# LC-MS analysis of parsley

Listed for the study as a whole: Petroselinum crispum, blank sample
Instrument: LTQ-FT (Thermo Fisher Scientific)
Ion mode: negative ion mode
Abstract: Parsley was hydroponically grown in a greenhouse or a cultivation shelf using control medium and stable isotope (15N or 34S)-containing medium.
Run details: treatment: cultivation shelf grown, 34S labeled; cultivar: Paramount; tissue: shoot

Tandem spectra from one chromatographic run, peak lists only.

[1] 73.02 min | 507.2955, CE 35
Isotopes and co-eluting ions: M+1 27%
(144.9553;5)
(415.3488;49)
(433.4203;100)

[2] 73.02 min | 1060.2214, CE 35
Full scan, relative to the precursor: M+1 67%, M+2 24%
(809.2302;100)

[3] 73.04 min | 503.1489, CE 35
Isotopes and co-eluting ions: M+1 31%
(175.9646;9)
(228.9639;4)
(251.1683;52)
(252.1487;100)
(253.1703;35)
(370.4326;6)
(379.4424;4)
(407.4814;4)
(413.3423;14)
(425.3503;11)
(430.9889;5)
(443.3618;5)
(445.4180;5)
(446.2895;10)
(458.2923;15)
(459.1821;35)
(463.4777;6)
(465.3820;6)
(470.4547;4)
(477.5573;6)
(482.7105;16)
(487.3618;20)
(488.1225;5)

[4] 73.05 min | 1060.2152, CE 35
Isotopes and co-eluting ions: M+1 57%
(809.2346;100)

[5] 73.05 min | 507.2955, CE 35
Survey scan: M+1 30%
(145.0271;5)
(415.3492;53)
(433.3500;100)

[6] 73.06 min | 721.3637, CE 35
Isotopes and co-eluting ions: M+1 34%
(471.4370;5)
(643.6964;4)
(675.3510;6)
(676.2829;100)
(677.3083;60)
(705.2378;12)

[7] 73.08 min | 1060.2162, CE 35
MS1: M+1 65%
(809.2292;100)

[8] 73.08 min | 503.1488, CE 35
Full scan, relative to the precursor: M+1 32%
(193.1660;10)
(201.0657;8)
(231.1075;5)
(251.2966;57)
(252.1889;100)
(253.1260;72)
(299.1619;16)
(331.2177;4)
(361.3437;5)
(369.1717;13)
(377.4612;13)
(397.1397;5)
(404.2637;5)
(413.4154;11)
(421.4129;4)
(429.3353;8)
(433.5101;37)
(436.3412;9)
(437.6844;6)
(445.3373;14)
(449.1515;7)
(458.9199;17)
(461.3496;12)
(467.9546;6)
(473.1511;20)
(486.3471;12)
(487.4872;48)

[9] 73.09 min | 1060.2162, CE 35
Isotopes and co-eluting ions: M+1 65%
(809.2543;100)
(810.2321;76)

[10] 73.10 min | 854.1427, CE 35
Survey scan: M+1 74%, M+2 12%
(558.2003;39)
(559.2801;33)
(603.0821;72)
(809.2273;100)

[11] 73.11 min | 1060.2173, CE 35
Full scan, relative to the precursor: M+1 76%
(809.2759;100)
(810.2533;64)

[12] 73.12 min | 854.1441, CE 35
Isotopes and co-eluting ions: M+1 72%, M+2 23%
(558.1613;48)
(559.2805;38)
(602.5229;6)
(603.1511;74)
(809.2073;100)
(810.1412;5)

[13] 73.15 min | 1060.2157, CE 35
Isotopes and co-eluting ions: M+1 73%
(809.3337;100)
(810.2435;63)

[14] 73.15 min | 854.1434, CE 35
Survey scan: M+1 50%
(557.6439;5)
(558.2669;34)
(559.2885;37)
(603.0970;74)
(808.3171;5)
(809.3029;100)

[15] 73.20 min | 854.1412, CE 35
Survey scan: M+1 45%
(558.2297;49)
(559.2186;51)
(560.2133;15)
(603.1022;85)
(604.1871;27)
(809.2729;100)
(810.2089;61)

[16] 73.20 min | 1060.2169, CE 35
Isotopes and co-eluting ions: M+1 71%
(809.3405;30)
(810.2856;100)
(811.3524;40)

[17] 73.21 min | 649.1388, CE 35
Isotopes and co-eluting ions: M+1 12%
(352.9975;7)
(354.2416;6)
(397.0552;16)
(398.0219;31)
(558.0916;5)
(559.2277;100)
(603.4152;11)
(604.1467;29)
(605.2562;89)
(616.3099;6)
(631.4459;5)

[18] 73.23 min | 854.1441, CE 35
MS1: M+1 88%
(558.1925;45)
(559.1844;46)
(560.2516;11)
(603.0943;92)
(604.1337;28)
(809.2766;100)
(810.2725;50)

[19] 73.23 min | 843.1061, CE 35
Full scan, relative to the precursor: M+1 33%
(593.1158;100)

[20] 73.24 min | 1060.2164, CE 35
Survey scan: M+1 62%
(809.2622;31)
(810.2598;100)
(811.2572;40)

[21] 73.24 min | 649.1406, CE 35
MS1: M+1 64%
(251.2372;4)
(353.0629;5)
(354.1823;5)
(397.0210;15)
(398.0751;17)
(559.2725;100)
(587.3983;5)
(604.0652;20)
(605.3421;86)
(631.6566;5)

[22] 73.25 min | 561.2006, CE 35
(252.1967;6)
(329.3330;100)
(363.3956;6)
(392.8758;6)
(477.3342;7)
(485.3275;9)
(493.4949;10)
(500.2906;6)
(515.3217;16)
(523.0624;6)
(529.5584;8)
(534.3884;7)
(543.1887;28)
(559.1110;9)

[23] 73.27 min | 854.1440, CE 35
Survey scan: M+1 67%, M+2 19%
(558.2189;46)
(559.2251;55)
(560.2781;10)
(603.1120;83)
(604.1755;28)
(809.2717;100)
(810.2103;62)

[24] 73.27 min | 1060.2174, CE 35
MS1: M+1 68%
(809.2480;27)
(810.2325;100)
(811.2571;55)

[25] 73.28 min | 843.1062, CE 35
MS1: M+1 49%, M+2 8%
(593.1107;100)

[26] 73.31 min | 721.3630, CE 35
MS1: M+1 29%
(397.2169;13)
(469.1215;25)
(484.3311;13)
(675.2579;100)
(677.4722;4)
(703.1000;7)

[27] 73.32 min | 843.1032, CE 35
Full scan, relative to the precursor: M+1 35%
(592.4816;4)
(593.1512;100)

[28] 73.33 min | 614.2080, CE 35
(250.9748;13)
(293.7269;14)
(305.0568;12)
(353.2284;11)
(361.0308;18)
(387.3025;15)
(461.6636;20)
(471.2014;85)
(482.2915;14)
(487.1738;49)
(502.5204;36)
(509.2906;17)
(511.4345;17)
(517.5680;24)
(525.2602;40)
(533.7025;18)
(537.2614;17)
(551.5085;17)
(552.7794;72)
(553.7310;36)
(555.4407;16)
(556.2979;28)
(567.8164;72)
(569.5965;89)
(570.4371;100)
(595.4875;46)
(596.4656;52)
(597.0803;48)

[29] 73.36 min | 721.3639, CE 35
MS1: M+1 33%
(255.1688;20)
(391.1981;9)
(397.0803;29)
(469.1656;19)
(483.4397;10)
(484.4488;15)
(600.2715;5)
(617.3281;8)
(619.3063;7)
(624.2751;7)
(636.7651;4)
(639.4028;14)
(647.0676;9)
(656.5318;7)
(660.5976;5)
(675.2947;100)
(676.7163;15)
(677.5173;6)
(685.7779;12)
(701.6484;5)
(703.0963;13)

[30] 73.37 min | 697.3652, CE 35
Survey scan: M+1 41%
(397.2390;7)
(564.1125;4)
(624.8695;6)
(651.2016;100)
(653.4714;8)
(670.1652;6)
(679.2385;5)

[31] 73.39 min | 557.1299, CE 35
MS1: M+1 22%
(513.2816;100)

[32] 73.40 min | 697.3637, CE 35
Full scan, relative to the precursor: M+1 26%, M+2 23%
(279.1908;6)
(397.6694;4)
(415.0649;7)
(427.1232;5)
(443.7538;6)
(533.3380;6)
(535.2203;9)
(549.3154;7)
(573.3445;5)
(592.7418;4)
(612.9832;15)
(651.3557;100)
(653.4294;14)
(679.2479;8)

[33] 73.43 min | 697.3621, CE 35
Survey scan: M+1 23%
(343.3996;5)
(391.2712;4)
(397.3517;20)
(409.3029;12)
(513.3146;7)
(551.3696;4)
(613.7244;7)
(616.1092;10)
(632.4778;7)
(635.4174;8)
(651.3077;100)
(652.7480;19)
(653.5005;12)
(665.5812;7)
(670.2672;5)
(679.1303;16)

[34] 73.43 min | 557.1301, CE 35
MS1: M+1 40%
(513.2336;100)
(520.9099;4)

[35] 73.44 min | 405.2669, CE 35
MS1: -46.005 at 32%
(341.3254;27)
(359.3224;100)
(361.1681;5)
(387.2675;12)

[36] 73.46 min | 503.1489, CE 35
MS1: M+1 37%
(251.1426;100)
(412.3337;4)
(457.2399;10)
(459.2944;14)
(471.0956;7)
(485.4258;6)

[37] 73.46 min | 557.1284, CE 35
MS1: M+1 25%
(513.2703;100)
(538.9463;5)

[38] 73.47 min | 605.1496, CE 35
(269.0905;100)
(311.1808;13)
(443.2181;8)
(473.2932;34)
(545.2164;43)
(558.6194;4)
(563.2764;65)

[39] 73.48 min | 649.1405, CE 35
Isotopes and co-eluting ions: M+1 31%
(232.9859;13)
(279.1852;66)
(332.9791;13)
(369.2712;27)
(398.0503;9)
(404.3231;10)
(405.2452;50)
(414.1907;100)
(415.3033;15)
(417.1780;16)
(447.3931;9)
(449.2176;16)
(459.6832;11)
(466.3372;10)
(487.3788;19)
(492.3776;13)
(509.2293;15)
(548.4106;12)
(564.2593;19)
(566.8509;11)
(576.1080;15)
(590.3808;28)
(596.4753;12)
(604.3055;65)
(605.1331;20)
(606.4184;90)
(631.5161;17)
(632.2940;34)

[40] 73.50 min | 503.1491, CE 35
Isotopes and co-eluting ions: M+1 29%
(207.1873;4)
(251.0676;100)
(287.1191;8)
(299.3478;7)
(303.3549;8)
(353.8539;5)
(457.5130;26)
(459.2972;11)
(459.9845;5)
(485.4155;8)
(487.1826;4)
(488.1575;5)

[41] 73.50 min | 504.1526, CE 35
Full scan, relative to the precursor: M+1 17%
(182.1403;14)
(209.2471;14)
(237.1171;6)
(251.1424;60)
(252.1281;61)
(268.2018;13)
(298.2961;7)
(303.9848;7)
(335.3052;6)
(368.4300;9)
(408.7403;9)
(416.4058;5)
(419.4327;7)
(426.2412;7)
(429.8610;9)
(430.9239;20)
(457.1059;23)
(458.0941;46)
(459.6635;41)
(460.3345;5)
(472.3219;100)
(476.5390;5)
(486.1171;22)
(486.8003;9)

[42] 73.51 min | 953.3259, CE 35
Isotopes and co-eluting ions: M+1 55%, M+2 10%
(339.2923;6)
(372.4603;5)
(395.3208;4)
(401.2886;6)
(531.5414;8)
(549.3302;8)
(560.9156;4)
(567.4469;5)
(579.5316;7)
(581.2788;12)
(597.3271;39)
(643.4960;5)
(700.2418;7)
(713.2300;5)
(755.2191;19)
(757.3381;100)
(759.2589;4)
(777.3049;45)
(809.4534;4)
(886.3823;4)
(905.0738;7)
(909.5724;9)
(917.8923;4)
(934.5810;11)
(935.5021;18)

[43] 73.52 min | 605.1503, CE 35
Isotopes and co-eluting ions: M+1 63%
(269.0546;100)
(311.1389;5)
(473.2426;27)
(545.2743;31)
(563.2350;54)
(587.5246;4)

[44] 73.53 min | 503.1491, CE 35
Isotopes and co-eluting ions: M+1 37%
(161.1866;10)
(163.0605;6)
(207.1154;4)
(251.1440;100)
(279.1393;5)
(293.1571;4)
(299.2106;7)
(311.1656;11)
(335.1490;12)
(392.3259;5)
(428.7545;11)
(429.3797;5)
(456.5247;4)
(457.2047;43)
(459.4810;18)
(460.6621;5)
(466.4281;7)
(475.2826;7)
(483.0839;8)
(484.1771;10)
(485.4142;38)

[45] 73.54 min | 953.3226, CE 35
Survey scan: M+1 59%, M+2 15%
(309.0502;6)
(401.1792;8)
(454.9603;6)
(478.2047;4)
(487.4757;9)
(531.2712;12)
(561.5747;5)
(581.2988;7)
(583.3189;4)
(597.2735;16)
(755.3503;9)
(757.2227;100)
(759.3531;7)
(766.9673;6)
(777.2549;47)
(777.9233;6)
(829.5303;5)
(905.2379;15)
(935.3276;4)

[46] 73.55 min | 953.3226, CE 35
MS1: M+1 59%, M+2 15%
(340.1222;27)
(350.1940;7)
(386.0419;17)
(401.1948;15)
(402.2381;9)
(531.3837;29)
(532.4844;15)
(545.1038;8)
(566.3582;15)
(582.2607;17)
(597.2464;35)
(598.1867;17)
(607.9705;7)
(662.2960;7)
(756.0738;24)
(757.1880;100)
(758.2974;97)
(777.3848;34)
(778.3232;64)
(810.4317;8)
(830.2164;9)
(855.7422;11)
(865.5193;7)
(905.2331;15)
(906.3682;10)
(909.2857;7)
(935.8870;23)
(937.7944;11)

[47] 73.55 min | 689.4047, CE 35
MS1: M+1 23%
(269.3250;8)
(293.0008;10)
(366.2463;11)
(379.1430;11)
(387.0377;20)
(429.0790;25)
(509.2815;24)
(528.6613;8)
(533.0925;12)
(538.0748;13)
(539.0947;30)
(545.3260;16)
(555.0392;11)
(569.6210;8)
(581.3550;14)
(586.0211;18)
(597.3581;9)
(605.4547;14)
(617.3082;11)
(625.6589;9)
(629.2692;12)
(639.5605;8)
(643.1479;100)
(645.3391;56)
(657.2831;8)
(659.5076;25)
(671.3171;39)
(672.3542;13)

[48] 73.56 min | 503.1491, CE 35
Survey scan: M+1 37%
(171.1371;4)
(233.9499;5)
(251.1606;23)
(252.2580;17)
(271.8920;8)
(283.9390;16)
(300.3183;7)
(327.1132;6)
(336.3993;32)
(351.1777;7)
(366.0249;11)
(406.1333;13)
(413.4310;4)
(422.2552;10)
(423.2557;18)
(432.4953;15)
(436.5090;22)
(445.3230;9)
(450.2843;4)
(457.2398;17)
(458.1490;100)
(458.7814;9)
(459.8076;43)
(461.0390;13)
(466.2342;7)
(472.4021;31)
(475.6806;28)
(486.3564;33)

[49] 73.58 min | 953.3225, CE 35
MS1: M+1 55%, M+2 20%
(277.3004;6)
(321.2640;6)
(327.1562;6)
(346.0026;5)
(401.2798;15)
(479.3368;5)
(531.3268;9)
(547.2324;5)
(549.0754;6)
(551.1716;4)
(579.2150;5)
(581.2144;13)
(583.2172;5)
(597.3339;54)
(631.0354;4)
(711.2588;6)
(755.5681;15)
(756.5919;6)
(757.3007;100)
(759.3035;11)
(777.2799;54)
(811.4470;10)
(829.5219;5)
(904.8276;4)
(905.6584;6)
(909.6268;11)
(917.4666;8)
(935.4634;13)

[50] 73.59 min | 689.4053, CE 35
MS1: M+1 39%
(235.1994;7)
(345.1838;12)
(453.3206;10)
(493.5171;9)
(523.7729;8)
(524.9822;7)
(538.2900;10)
(539.5999;11)
(545.6401;8)
(554.2097;25)
(557.5842;18)
(581.1954;26)
(587.3782;38)
(588.9658;8)
(593.0988;11)
(605.3121;10)
(609.6900;14)
(613.4872;17)
(621.0884;6)
(626.0163;13)
(626.8344;14)
(631.0305;17)
(632.5626;8)
(643.1502;100)
(645.4925;54)
(667.3521;10)
(670.5996;9)
(671.3856;35)

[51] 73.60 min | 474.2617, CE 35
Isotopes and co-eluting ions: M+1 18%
(277.2517;100)
